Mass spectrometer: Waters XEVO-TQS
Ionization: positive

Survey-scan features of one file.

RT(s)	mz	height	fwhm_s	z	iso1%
47	622.170	2.2e7	13	-	-
47	622.234	2.1e7	13	-	-
47	578.068	2.1e7	16	-	-
47	666.080	2.0e7	13	-	-
47	622.042	2.0e7	16	-	-
47	710.310	1.9e7	9	-	-
47	578.004	1.9e7	22	-	-
47	666.208	1.9e7	16	-	-
47	578.196	1.9e7	13	-	-
47	622.298	1.9e7	16	-	-
47	710.118	1.8e7	9	-	-
47	666.016	1.8e7	19	-	-
47	578.132	1.8e7	9	-	-
47	621.978	1.8e7	13	-	-
47	687.267	1.8e7	16	-	-
47	710.374	1.7e7	22	-	-
47	577.940	1.7e7	19	-	-
47	710.054	1.7e7	19	-	-
47	687.331	1.7e7	16	-	-
47	710.246	1.7e7	25	-	-
47	709.862	1.7e7	19	-	-
47	622.490	1.6e7	16	-	-
47	578.324	1.6e7	25	-	-
47	578.260	1.6e7	25	-	-
47	687.203	1.6e7	13	-	-
47	709.990	1.6e7	41	-	-
47	710.182	1.6e7	22	-	-
47	533.965	1.6e7	9	-	-
47	534.029	1.6e7	9	-	-
47	709.925	1.6e7	25	-	-
47	709.798	1.6e7	9	-	-
47	577.876	1.6e7	13	-	-
47	577.748	1.5e7	16	-	-
47	534.093	1.3e7	16	-	-
47	534.413	1.3e7	16	-	-
47	686.563	1.2e7	38	-	-
47	534.157	1.2e7	13	-	-
47	709.669	1.2e7	9	-	-
47	534.477	1.2e7	13	-	-
51	118.241	1.5e7	35	-	-
